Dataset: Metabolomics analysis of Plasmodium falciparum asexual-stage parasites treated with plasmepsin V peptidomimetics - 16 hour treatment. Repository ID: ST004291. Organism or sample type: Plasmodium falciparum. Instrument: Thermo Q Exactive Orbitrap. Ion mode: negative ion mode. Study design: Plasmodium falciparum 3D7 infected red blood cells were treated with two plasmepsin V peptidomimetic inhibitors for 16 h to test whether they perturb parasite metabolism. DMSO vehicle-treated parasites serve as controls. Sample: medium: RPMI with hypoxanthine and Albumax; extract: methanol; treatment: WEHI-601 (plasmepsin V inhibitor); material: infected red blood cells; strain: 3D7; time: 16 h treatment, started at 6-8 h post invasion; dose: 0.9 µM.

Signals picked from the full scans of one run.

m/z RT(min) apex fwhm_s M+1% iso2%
633.298 30.07 7.5e4 22 - -
845.230 30.09 7.8e4 4 - -
683.775 30.09 5.9e4 9 - -
853.757 30.09 5.6e4 12 - -
666.782 30.11 7.5e4 17 - -
919.700 30.11 5.6e4 9 - -
739.763 30.14 6.3e4 17 - -
100.997 30.16 6.8e4 9 - -
613.299 30.17 1.0e5 28 - -
188.971 30.17 8.2e4 11 - -
122.984 30.17 7.2e4 7 - -
599.833 30.17 7.1e4 14 - -
866.719 30.22 1.0e5 18 - -
1001.334 30.25 7.9e4 21 - -
1056.656 30.25 7.4e4 13 - -
758.775 30.27 9.4e4 58 - -
747.790 30.27 8.7e4 41 - -
504.859 30.27 7.7e4 13 - -
122.977 30.29 5.9e4 8 - -
188.954 30.29 5.8e4 14 - -
652.815 30.32 7.8e4 18 - -
772.747 30.33 6.9e4 16 - -
515.850 30.35 1.2e5 9 - -
864.732 30.35 8.2e4 51 - -
944.025 30.35 7.2e4 18 - -
188.907 30.37 9.0e4 21 - -
979.347 30.37 8.6e4 6 - -
100.973 30.37 7.6e4 15 - -
141.982 30.37 6.1e4 6 - -
495.841 30.38 1.1e5 41 - -
652.790 30.38 8.4e4 13 - -
972.685 30.38 6.6e4 17 - -
325.904 30.38 5.7e4 10 - -
188.968 30.40 7.0e4 12 - -
853.754 30.40 6.0e4 5 - -
236.105 30.41 5.8e4 5 - -
122.982 30.41 5.8e4 6 - -
1037.657 30.43 6.0e4 10 - -
1142.618 30.45 9.9e4 9 - -
739.262 30.46 1.0e5 43 - -
738.113 30.46 7.1e4 7 - -
188.925 30.46 6.5e4 41 - -
284.268 30.46 5.8e4 12 - -
702.793 30.48 6.1e4 4 - -
842.764 30.48 5.6e4 14 - -
886.728 30.49 1.2e5 19 - -
758.771 30.49 7.8e4 11 - -
724.775 30.49 7.0e4 10 - -
683.773 30.49 6.9e4 6 - -
188.922 30.51 8.4e4 91 - -
966.014 30.54 7.8e4 8 - -
641.825 30.56 9.0e4 9 - -
655.291 30.56 6.1e4 10 - -
526.832 30.59 2.3e5 139 - -
769.773 30.61 8.1e4 23 - -
122.952 30.62 5.5e4 7 - -
817.399 30.64 7.1e4 11 - -
1049.986 30.64 6.9e4 24 - -
719.097 30.64 5.9e4 9 - -
188.910 30.66 7.6e4 9 - -
992.692 30.66 5.5e4 7 - -
739.762 30.67 8.4e4 27 - -
652.820 30.67 7.3e4 12 - -
100.973 30.67 6.4e4 15 - -
420.877 30.69 6.8e4 7 - -
100.978 30.69 6.4e4 5 - -
188.922 30.70 8.9e4 10 - -
966.013 30.70 8.7e4 17 - -
122.982 30.70 7.8e4 6 - -
1071.973 30.70 7.0e4 7 - -
146.980 30.72 7.4e4 26 - -
931.191 30.72 7.3e4 17 - -
212.075 30.72 6.7e4 11 - -
1037.657 30.72 6.4e4 14 - -
710.119 30.72 5.7e4 9 - -
736.799 30.74 1.1e5 14 - -
188.968 30.74 9.3e4 14 - -
979.344 30.74 7.0e4 14 - -
661.454 30.74 6.7e4 6 - -
188.916 30.74 6.2e4 9 - -
898.210 30.74 5.9e4 5 - -
866.719 30.75 9.4e4 17 - -
633.298 30.75 8.2e4 21 - -
188.973 30.75 7.4e4 14 - -
746.755 30.75 7.4e4 17 - -
842.765 30.75 6.6e4 14 - -
732.428 30.75 6.5e4 7 - -
972.685 30.77 7.4e4 6 - -
686.781 30.77 6.3e4 6 - -
758.782 30.80 9.9e4 15 - -
122.977 30.80 5.8e4 7 - -
1001.334 30.82 8.2e4 29 - -
1116.641 30.82 7.0e4 14 - -
1107.298 30.82 6.2e4 13 - -
119.050 30.82 6.0e4 12 - -
944.026 30.83 7.7e4 12 - -
297.153 30.85 6.0e4 8 - -
188.907 30.87 8.3e4 14 - -
100.974 30.87 7.3e4 8 - -
939.711 30.87 7.2e4 12 - -
122.950 30.87 6.8e4 16 - -
845.231 30.88 6.9e4 17 - -
235.170 30.88 6.5e4 13 - -
855.728 30.90 1.1e5 6 - -
284.268 30.90 5.7e4 7 - -
705.799 30.91 8.7e4 32 - -
931.194 30.93 6.8e4 16 - -
630.834 30.93 5.9e4 6 - -
96.970 30.95 6.6e4 5 - -
845.730 30.95 6.5e4 9 - -
782.078 30.96 6.3e4 6 - -
100.997 30.98 7.7e4 22 - -
100.979 30.98 6.7e4 9 - -
504.859 30.98 5.8e4 7 - -
683.775 30.99 7.7e4 5 - -
1120.633 30.99 7.5e4 12 - -
122.958 30.99 5.8e4 10 - -
114.936 31.01 2.2e5 63 - -
873.380 31.01 1.1e5 5 - -
633.298 31.03 6.5e4 8 - -
727.781 31.06 6.7e4 8 - -
803.075 31.06 5.5e4 14 - -
800.773 31.08 8.6e4 19 - -
817.399 31.08 6.6e4 10 - -
738.113 31.09 8.3e4 10 - -
1071.978 31.09 6.4e4 19 - -
833.746 31.11 1.0e5 10 - -
772.247 31.11 8.2e4 21 - -
122.958 31.11 7.2e4 12 - -
939.702 31.11 6.5e4 7 - -
100.974 31.12 8.5e4 5 - -
526.830 31.14 2.3e5 6 - -
666.782 31.16 9.5e4 8 - -
747.790 31.16 9.3e4 36 - -
878.212 31.16 8.9e4 12 - -
228.908 31.16 7.7e4 16 - -
325.904 31.17 6.1e4 5 - -
188.968 31.19 1.8e5 5 - -
122.983 31.19 1.5e5 4 - -
188.905 31.19 1.4e5 8 - -
100.998 31.19 1.3e5 6 - -
122.950 31.19 1.0e5 7 - -
100.972 31.19 8.8e4 6 - -
228.886 31.19 8.0e4 7 - -
972.684 31.19 7.6e4 15 - -
140.998 31.19 6.7e4 7 - -
641.826 31.19 6.5e4 15 - -
100.979 31.19 6.5e4 9 - -
979.346 31.20 8.2e4 14 - -
719.097 31.20 7.4e4 7 - -
864.722 31.20 5.6e4 13 - -
789.785 31.20 5.6e4 9 - -
702.793 31.22 7.4e4 18 - -
489.303 31.22 5.7e4 4 - -
580.314 31.24 9.0e4 6 - -
227.202 31.24 6.5e4 5 - -
100.993 31.24 6.1e4 5 - -
122.976 31.25 6.6e4 16 - -
312.011 31.25 5.5e4 8 - -
710.120 31.27 6.1e4 8 - -
758.774 31.30 9.4e4 22 - -
800.774 31.30 8.1e4 18 - -
944.024 31.32 9.9e4 14 - -
730.787 31.32 7.6e4 23 - -
898.209 31.33 6.9e4 8 - -
906.737 31.33 6.5e4 23 - -
580.814 31.33 5.9e4 8 - -
789.406 31.35 1.8e5 19 - -
284.268 31.35 6.9e4 12 - -
1001.335 31.37 7.6e4 5 - -
141.982 31.37 7.3e4 5 - -
811.764 31.38 6.8e4 24 - -
560.317 31.40 7.7e4 8 - -
928.719 31.41 7.9e4 6 - -
768.086 31.41 5.8e4 8 - -
661.452 31.43 7.1e4 12 - -
842.765 31.43 6.1e4 10 - -
758.779 31.45 8.0e4 4 - -
188.968 31.46 1.3e5 14 - -
813.735 31.46 9.2e4 14 - -
736.799 31.46 9.1e4 5 - -
122.982 31.46 8.9e4 9 - -
100.997 31.46 8.2e4 15 - -
100.992 31.46 6.0e4 9 - -
207.139 31.46 5.7e4 10 - -
122.977 31.48 7.4e4 17 - -
100.973 31.48 6.8e4 14 - -
767.749 31.48 5.7e4 9 - -
683.820 31.48 5.6e4 11 - -
96.970 31.49 8.1e4 5 - -
727.781 31.49 7.7e4 7 - -
122.955 31.49 6.6e4 12 - -
672.824 31.49 5.9e4 9 - -
648.119 31.51 1.0e5 5 - -
1049.986 31.51 7.3e4 5 - -
100.976 31.51 7.3e4 12 - -
130.087 31.53 7.0e4 12 - -
853.757 31.53 6.1e4 10 - -
1116.640 31.54 6.5e4 19 - -
686.781 31.56 7.9e4 6 - -
780.763 31.59 1.4e5 18 - -
188.906 31.59 1.1e5 7 - -
820.783 31.59 9.7e4 5 - -
122.951 31.59 7.7e4 16 - -
122.983 31.59 7.3e4 13 - -
122.977 31.59 7.1e4 6 - -
655.290 31.59 6.9e4 13 - -
91.022 31.59 6.5e4 23 - -
752.770 31.59 5.9e4 7 - -
878.712 31.59 5.8e4 7 - -
188.916 31.61 8.1e4 20 - -
754.419 31.61 7.1e4 4 - -
228.901 31.61 6.0e4 7 - -
689.454 31.61 5.8e4 19 - -
100.993 31.61 5.8e4 20 - -
122.957 31.64 8.5e4 4 - -
939.708 31.64 6.0e4 6 - -
789.786 31.65 6.3e4 6 - -
919.700 31.67 6.5e4 5 - -
813.738 31.69 9.7e4 7 - -
739.763 31.69 8.2e4 15 - -
122.958 31.69 6.9e4 9 - -
239.140 31.69 5.6e4 12 - -
895.369 31.70 1.2e5 28 - -
228.970 31.72 6.5e4 4 - -
724.774 31.75 5.6e4 14 - -
746.756 31.78 9.6e4 9 - -
648.118 31.80 8.5e4 6 - -
705.799 31.81 1.1e5 6 - -
652.816 31.81 8.7e4 30 - -
811.762 31.83 7.2e4 12 - -
652.788 31.86 6.5e4 6 - -
864.734 31.88 9.6e4 29 - -
122.950 31.88 6.6e4 11 - -
1071.978 31.89 6.1e4 14 - -
833.745 31.91 9.8e4 6 - -
188.968 31.94 1.5e5 6 - -
122.983 31.94 1.0e5 5 - -
188.916 31.94 8.1e4 5 - -
